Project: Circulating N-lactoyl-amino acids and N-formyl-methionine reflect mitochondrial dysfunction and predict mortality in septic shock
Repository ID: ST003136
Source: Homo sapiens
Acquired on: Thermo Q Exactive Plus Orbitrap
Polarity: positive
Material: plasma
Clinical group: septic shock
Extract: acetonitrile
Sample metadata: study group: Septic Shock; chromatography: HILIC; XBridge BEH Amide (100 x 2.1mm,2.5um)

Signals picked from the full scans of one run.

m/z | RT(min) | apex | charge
87.044 | 2.20 | 4.7e4 | -
217.107 | 2.20 | 4.0e4 | -
482.360 | 2.22 | 1.6e5 | -
176.058 | 2.22 | 1.4e5 | -
274.119 | 2.22 | 1.3e5 | -
194.104 | 2.22 | 1.1e5 | -
205.122 | 2.22 | 6.8e4 | -
366.264 | 2.22 | 6.0e4 | -
852.559 | 2.22 | 4.5e4 | -
575.503 | 2.22 | 4.4e4 | -
213.123 | 2.22 | 4.2e4 | -
622.228 | 2.22 | 4.1e4 | -
544.339 | 2.24 | 1.1e6 | 1
169.097 | 2.24 | 7.3e5 | 1
307.202 | 2.24 | 7.0e5 | 1
130.159 | 2.24 | 5.2e5 | 1
240.159 | 2.24 | 4.8e5 | 1
546.355 | 2.24 | 3.6e5 | 1
658.287 | 2.24 | 2.7e5 | 1
175.050 | 2.24 | 2.3e5 | -
126.895 | 2.24 | 1.8e5 | -
196.061 | 2.24 | 1.5e5 | -
597.287 | 2.24 | 1.4e5 | 1
526.377 | 2.24 | 1.3e5 | -
121.028 | 2.24 | 1.2e5 | -
416.352 | 2.24 | 1.2e5 | -
220.060 | 2.24 | 1.1e5 | -
462.202 | 2.24 | 1.0e5 | -
878.808 | 2.24 | 7.4e4 | -
566.321 | 2.24 | 7.4e4 | -
212.164 | 2.24 | 7.3e4 | -
153.072 | 2.24 | 6.9e4 | -
243.134 | 2.24 | 5.9e4 | -
593.333 | 2.24 | 5.6e4 | -
164.074 | 2.24 | 4.6e4 | -
142.869 | 2.24 | 4.6e4 | -
469.312 | 2.24 | 4.5e4 | -
620.229 | 2.24 | 4.5e4 | -
331.267 | 2.24 | 4.4e4 | -
496.389 | 2.24 | 4.3e4 | -
222.149 | 2.24 | 3.8e4 | -
153.074 | 2.24 | 3.7e4 | -
211.108 | 2.24 | 3.7e4 | -
124.897 | 2.26 | 1.8e5 | -
173.079 | 2.26 | 1.1e5 | -
154.063 | 2.26 | 7.8e4 | -
128.071 | 2.26 | 6.4e4 | -
528.337 | 2.26 | 6.4e4 | -
181.170 | 2.26 | 6.0e4 | -
341.252 | 2.26 | 5.5e4 | -
337.176 | 2.26 | 5.0e4 | -
110.060 | 2.26 | 4.4e4 | -
177.066 | 2.30 | 9.5e5 | 1
365.255 | 2.30 | 1.8e5 | -
424.160 | 2.30 | 1.2e5 | 1
124.076 | 2.30 | 8.0e4 | -
442.352 | 2.30 | 7.2e4 | -
496.370 | 2.30 | 5.2e4 | -
508.340 | 2.30 | 5.2e4 | -
176.071 | 2.30 | 5.1e4 | -
417.356 | 2.30 | 4.3e4 | -
108.044 | 2.30 | 4.0e4 | -
226.107 | 2.30 | 3.9e4 | -
311.070 | 2.30 | 3.8e4 | -
154.050 | 2.32 | 3.2e5 | -
147.003 | 2.32 | 1.1e5 | -
387.293 | 2.32 | 6.5e4 | -
596.352 | 2.32 | 5.2e4 | -
606.328 | 2.32 | 4.8e4 | -
183.113 | 2.34 | 7.4e5 | 1
526.293 | 2.34 | 7.1e5 | 1
480.309 | 2.34 | 5.9e5 | 1
136.039 | 2.34 | 5.2e5 | 1
175.047 | 2.34 | 4.3e5 | 1
130.086 | 2.34 | 3.4e5 | -
494.324 | 2.34 | 3.2e5 | 1
241.093 | 2.34 | 1.4e5 | -
214.119 | 2.34 | 1.3e5 | -
259.177 | 2.34 | 1.2e5 | -
554.393 | 2.34 | 1.1e5 | -
450.051 | 2.34 | 9.4e4 | -
194.081 | 2.34 | 8.8e4 | -
329.183 | 2.34 | 8.8e4 | -
317.150 | 2.34 | 7.3e4 | -
509.380 | 2.34 | 6.6e4 | -
230.175 | 2.34 | 6.3e4 | -
269.059 | 2.34 | 6.1e4 | -
305.149 | 2.34 | 5.9e4 | -
251.128 | 2.34 | 5.6e4 | -
238.107 | 2.34 | 5.4e4 | -
574.317 | 2.34 | 5.2e4 | -
123.092 | 2.34 | 4.5e4 | -
438.297 | 2.34 | 4.5e4 | -
483.364 | 2.34 | 4.4e4 | -
177.112 | 2.34 | 4.1e4 | -
127.050 | 2.34 | 4.0e4 | -
560.311 | 2.34 | 3.9e4 | -
478.293 | 2.36 | 7.5e5 | 1
454.293 | 2.36 | 4.7e5 | 1
534.296 | 2.36 | 4.1e5 | 1
482.324 | 2.36 | 3.7e5 | 1
116.071 | 2.36 | 3.0e5 | -
542.322 | 2.36 | 2.7e5 | 1
338.232 | 2.36 | 2.3e5 | 1
162.055 | 2.36 | 2.1e5 | 1
468.308 | 2.36 | 1.7e5 | -
524.275 | 2.36 | 1.3e5 | 1
104.992 | 2.36 | 1.3e5 | -
151.062 | 2.36 | 1.2e5 | -
500.275 | 2.36 | 1.1e5 | -
548.275 | 2.36 | 1.0e5 | 1
476.275 | 2.36 | 7.9e4 | -
223.105 | 2.36 | 6.4e4 | -
339.134 | 2.36 | 5.2e4 | -
558.295 | 2.36 | 5.1e4 | -
155.081 | 2.36 | 4.3e4 | -
333.051 | 2.36 | 4.3e4 | -
191.022 | 2.36 | 4.3e4 | -
94.065 | 2.36 | 3.8e4 | -
329.252 | 2.39 | 2.9e5 | 1
160.097 | 2.39 | 2.5e5 | -
448.306 | 2.39 | 2.3e5 | 1
600.281 | 2.39 | 7.2e4 | -
178.086 | 2.39 | 5.7e4 | -
529.312 | 2.39 | 3.7e4 | -
502.292 | 2.41 | 8.7e5 | 1
350.117 | 2.41 | 7.1e5 | 1
416.316 | 2.41 | 3.0e5 | -
328.187 | 2.41 | 2.4e5 | -
595.349 | 2.41 | 1.5e5 | -
274.184 | 2.41 | 1.1e5 | -
145.061 | 2.41 | 1.0e5 | -
293.186 | 2.41 | 9.8e4 | -
504.309 | 2.41 | 8.6e4 | 1
251.077 | 2.41 | 7.4e4 | -
470.288 | 2.41 | 6.7e4 | -
137.046 | 2.41 | 6.5e4 | -
313.085 | 2.41 | 6.1e4 | -
147.076 | 2.41 | 5.9e4 | -
276.200 | 2.41 | 5.8e4 | -
416.337 | 2.41 | 5.1e4 | -
279.170 | 2.41 | 4.9e4 | -
235.174 | 2.41 | 4.9e4 | -
148.097 | 2.41 | 4.5e4 | -
129.066 | 2.43 | 2.0e5 | -
319.129 | 2.43 | 1.3e5 | 1
240.024 | 2.43 | 1.0e5 | -
152.028 | 2.43 | 6.8e4 | -
134.081 | 2.43 | 6.3e4 | -
95.024 | 2.43 | 4.6e4 | -
106.086 | 2.43 | 4.0e4 | -
155.118 | 2.45 | 4.5e4 | -
181.058 | 2.45 | 3.7e4 | -
109.032 | 2.47 | 1.5e5 | -
388.073 | 2.47 | 6.2e4 | -
145.097 | 2.47 | 5.6e4 | -
617.331 | 2.49 | 5.4e4 | 1
315.236 | 2.51 | 7.7e5 | -
96.044 | 2.53 | 2.7e5 | -
167.079 | 2.53 | 1.6e5 | -
167.154 | 2.53 | 4.1e4 | -
172.040 | 2.55 | 3.8e5 | -
184.108 | 2.57 | 3.1e5 | 1
312.217 | 2.59 | 6.1e5 | 1
158.092 | 2.59 | 5.2e5 | 1
302.233 | 2.59 | 4.5e5 | 1
386.290 | 2.59 | 2.8e5 | -
388.306 | 2.59 | 1.6e5 | 1
122.069 | 2.59 | 7.0e4 | -
288.119 | 2.59 | 6.1e4 | -
111.020 | 2.59 | 5.7e4 | -
480.278 | 2.59 | 5.3e4 | -
336.216 | 2.59 | 5.2e4 | -
462.267 | 2.59 | 3.8e4 | -
140.071 | 2.59 | 3.8e4 | -
134.118 | 2.59 | 3.7e4 | -
414.300 | 2.61 | 7.7e5 | -
102.066 | 2.61 | 5.5e5 | 1
533.325 | 2.61 | 4.2e5 | 1
127.087 | 2.61 | 3.7e5 | 1
150.058 | 2.61 | 3.6e5 | -
488.277 | 2.61 | 2.5e5 | 1
384.274 | 2.61 | 1.1e5 | 1
372.099 | 2.61 | 1.1e5 | -
330.227 | 2.61 | 8.2e4 | -
498.288 | 2.61 | 6.8e4 | 1
188.014 | 2.61 | 6.8e4 | -
265.116 | 2.61 | 6.6e4 | -
510.259 | 2.61 | 6.0e4 | -
140.082 | 2.61 | 5.8e4 | -
881.756 | 2.61 | 5.8e4 | 1
560.263 | 2.61 | 5.3e4 | -
510.354 | 2.61 | 5.1e4 | -
341.111 | 2.61 | 4.8e4 | -
879.741 | 2.61 | 4.7e4 | 1
375.098 | 2.61 | 4.5e4 | -
238.141 | 2.61 | 4.5e4 | -
230.114 | 2.61 | 3.9e4 | -
86.060 | 2.64 | 4.1e5 | 1
291.252 | 2.64 | 6.7e4 | -
140.068 | 2.64 | 4.7e4 | -
90.037 | 2.64 | 3.7e4 | -
199.083 | 2.66 | 7.0e4 | -
211.119 | 2.66 | 4.3e4 | -
113.071 | 2.68 | 9.7e4 | -
300.217 | 2.70 | 2.3e5 | -
167.093 | 2.70 | 2.3e5 | 1
452.328 | 2.70 | 1.2e5 | -
85.028 | 2.70 | 1.1e5 | -
516.299 | 2.70 | 1.0e5 | -
402.300 | 2.70 | 6.2e4 | 1
180.088 | 2.70 | 3.7e4 | -
267.077 | 2.74 | 8.5e4 | -
921.618 | 2.74 | 4.3e4 | 1
415.304 | 2.76 | 2.3e5 | 1
467.348 | 2.76 | 2.3e5 | -
142.061 | 2.76 | 1.3e5 | -
290.230 | 2.76 | 4.9e4 | -
291.258 | 2.76 | 3.7e4 | -
128.082 | 2.80 | 6.6e5 | 1
433.314 | 2.80 | 3.9e5 | 1
235.119 | 2.80 | 1.9e5 | 1
146.081 | 2.80 | 7.9e4 | -
248.168 | 2.80 | 7.0e4 | -
245.095 | 2.80 | 6.8e4 | -
144.928 | 2.80 | 5.6e4 | -
129.102 | 2.80 | 4.9e4 | -
170.081 | 2.80 | 4.4e4 | -
512.336 | 2.80 | 3.8e4 | -
112.039 | 2.80 | 3.7e4 | -
358.259 | 2.82 | 2.7e5 | 1
271.165 | 2.82 | 1.6e5 | 1
115.050 | 2.82 | 1.4e5 | -
293.147 | 2.82 | 1.1e5 | -
538.281 | 2.82 | 1.1e5 | -
199.108 | 2.82 | 9.3e4 | -
196.069 | 2.82 | 9.2e4 | -
137.046 | 2.82 | 7.4e4 | -
468.351 | 2.82 | 7.0e4 | -
212.103 | 2.82 | 5.3e4 | -
230.015 | 2.82 | 4.6e4 | -
234.085 | 2.82 | 4.2e4 | -
198.149 | 2.82 | 3.8e4 | -
174.087 | 2.84 | 1.4e5 | -
199.048 | 2.84 | 7.1e4 | -
167.074 | 2.84 | 5.1e4 | -
123.941 | 2.84 | 3.8e4 | -
137.032 | 2.86 | 4.1e4 | -
183.074 | 2.88 | 5.7e5 | 1
161.092 | 2.88 | 1.5e5 | -
132.987 | 2.90 | 3.1e5 | -
314.171 | 2.90 | 2.4e5 | 1
360.274 | 2.90 | 2.4e5 | 1
135.997 | 2.90 | 1.5e5 | -
224.029 | 2.90 | 9.6e4 | -
356.243 | 2.90 | 8.4e4 | -
243.084 | 2.90 | 6.9e4 | -
245.186 | 2.90 | 6.1e4 | -
512.320 | 2.90 | 5.3e4 | -
336.120 | 2.90 | 5.0e4 | -
249.104 | 2.90 | 4.4e4 | -
341.006 | 2.90 | 4.2e4 | -
139.988 | 2.90 | 4.1e4 | -
209.103 | 2.90 | 4.1e4 | -
586.275 | 2.90 | 3.7e4 | -
180.066 | 2.97 | 1.2e5 | -
259.165 | 2.97 | 5.8e4 | -
100.039 | 2.97 | 4.6e4 | -
334.125 | 2.97 | 4.4e4 | -
203.089 | 2.97 | 4.1e4 | -
155.070 | 2.97 | 3.9e4 | -
197.084 | 2.97 | 3.7e4 | -
472.303 | 2.99 | 1.1e6 | 1
151.062 | 2.99 | 1.0e6 | 1
305.086 | 2.99 | 9.1e5 | 1
186.051 | 2.99 | 7.6e5 | 1
308.085 | 2.99 | 5.2e5 | 1
137.071 | 2.99 | 5.2e5 | -
283.104 | 2.99 | 4.9e5 | 1
122.081 | 2.99 | 4.8e5 | -
154.061 | 2.99 | 4.0e5 | 1
321.059 | 2.99 | 3.2e5 | 1
479.229 | 2.99 | 3.2e5 | 1
286.103 | 2.99 | 3.1e5 | 1
324.059 | 2.99 | 2.7e5 | 1
341.157 | 2.99 | 2.6e5 | 1
166.072 | 2.99 | 2.1e5 | -
359.124 | 2.99 | 1.6e5 | 1
195.076 | 2.99 | 1.4e5 | -
120.044 | 2.99 | 1.3e5 | -
141.139 | 2.99 | 1.1e5 | -
105.034 | 2.99 | 1.1e5 | -
605.237 | 2.99 | 1.0e5 | -
386.124 | 2.99 | 8.2e4 | -
170.092 | 2.99 | 7.8e4 | -
281.105 | 2.99 | 7.3e4 | -
477.213 | 2.99 | 5.2e4 | -
288.088 | 2.99 | 5.0e4 | -
281.147 | 2.99 | 4.8e4 | -
187.108 | 2.99 | 4.5e4 | -
289.071 | 2.99 | 4.5e4 | -
495.379 | 2.99 | 4.4e4 | -
641.213 | 2.99 | 4.2e4 | -
215.070 | 2.99 | 3.7e4 | -
185.092 | 3.01 | 7.7e4 | -
430.162 | 3.01 | 4.5e4 | -
162.058 | 3.03 | 5.3e4 | -
430.295 | 3.03 | 4.5e4 | -
143.082 | 3.05 | 5.1e5 | 1
246.108 | 3.05 | 2.6e5 | 1
494.285 | 3.05 | 2.5e5 | 1
136.062 | 3.05 | 1.8e5 | -
583.756 | 3.05 | 1.2e5 | -
500.179 | 3.05 | 4.8e4 | -
312.126 | 3.05 | 4.7e4 | -
138.074 | 3.05 | 3.9e4 | -
279.131 | 3.07 | 3.8e5 | 1
128.954 | 3.07 | 1.9e5 | -
107.967 | 3.07 | 1.8e5 | -
295.106 | 3.07 | 5.0e4 | -
606.240 | 3.07 | 3.7e4 | -
269.126 | 3.09 | 1.0e6 | 1
285.100 | 3.09 | 3.7e5 | -
146.060 | 3.09 | 2.4e5 | -
199.001 | 3.09 | 2.3e5 | -
441.124 | 3.09 | 8.8e4 | -
137.039 | 3.09 | 7.7e4 | -
608.341 | 3.09 | 6.4e4 | -
227.029 | 3.09 | 5.8e4 | -
286.188 | 3.09 | 5.7e4 | -
295.066 | 3.11 | 9.8e5 | -
138.043 | 3.11 | 2.4e5 | -
200.054 | 3.11 | 1.8e5 | -
174.103 | 3.11 | 1.8e5 | -
160.025 | 3.11 | 9.5e4 | -
200.997 | 3.11 | 8.2e4 | -
308.183 | 3.11 | 7.1e4 | -
235.108 | 3.11 | 5.7e4 | -
197.001 | 3.11 | 4.7e4 | -
181.010 | 3.13 | 3.4e5 | -
80.948 | 3.13 | 2.8e5 | -
104.992 | 3.13 | 2.1e5 | -
182.104 | 3.13 | 2.0e5 | -
133.089 | 3.13 | 1.5e5 | -
526.265 | 3.13 | 7.0e4 | -
202.086 | 3.13 | 4.8e4 | -
126.066 | 3.13 | 4.0e4 | -
315.203 | 3.13 | 3.7e4 | -
257.149 | 3.15 | 6.1e5 | 1
190.050 | 3.15 | 3.8e5 | -
273.084 | 3.15 | 3.3e5 | -
118.065 | 3.15 | 3.1e5 | -
226.069 | 3.15 | 2.0e5 | -
325.017 | 3.15 | 1.8e5 | -
117.070 | 3.15 | 1.7e5 | -
130.065 | 3.15 | 1.5e5 | -
175.054 | 3.15 | 1.1e5 | -
115.054 | 3.15 | 1.0e5 | -
167.120 | 3.15 | 6.7e4 | -
149.109 | 3.15 | 6.5e4 | -
552.243 | 3.15 | 3.8e4 | -
257.113 | 3.17 | 5.9e5 | 1
146.060 | 3.17 | 3.8e5 | -
248.142 | 3.17 | 3.3e5 | -
186.076 | 3.17 | 2.5e5 | -
82.945 | 3.17 | 2.3e5 | -
96.922 | 3.17 | 2.2e5 | -
285.123 | 3.17 | 2.0e5 | -
396.162 | 3.17 | 1.8e5 | -
267.059 | 3.17 | 1.7e5 | -
195.099 | 3.17 | 1.4e5 | -
337.142 | 3.17 | 9.7e4 | -
102.055 | 3.17 | 8.4e4 | -
74.096 | 3.19 | 6.9e5 | -
245.077 | 3.19 | 4.5e5 | -
279.181 | 3.19 | 3.8e5 | -
152.107 | 3.19 | 3.2e5 | -
193.163 | 3.19 | 3.2e5 | -
481.218 | 3.19 | 2.6e5 | -
158.118 | 3.19 | 1.9e5 | -
478.197 | 3.19 | 1.1e5 | -
170.060 | 3.19 | 7.5e4 | -
172.119 | 3.21 | 1.2e6 | -
114.059 | 3.21 | 7.8e5 | -
370.172 | 3.21 | 6.5e5 | -
274.201 | 3.21 | 5.0e5 | 1
370.208 | 3.21 | 4.0e5 | -
144.081 | 3.21 | 2.1e5 | -
155.093 | 3.21 | 1.8e5 | -
208.133 | 3.21 | 1.4e5 | -
176.070 | 3.21 | 1.3e5 | -
177.074 | 3.21 | 1.2e5 | -
114.051 | 3.23 | 9.5e5 | -
114.049 | 3.23 | 7.4e5 | -
152.022 | 3.23 | 4.7e5 | -
227.164 | 3.23 | 1.5e5 | -
371.167 | 3.27 | 4.1e5 | -
213.134 | 3.27 | 3.3e5 | -
333.246 | 3.27 | 3.3e5 | -
258.108 | 3.27 | 1.6e5 | -
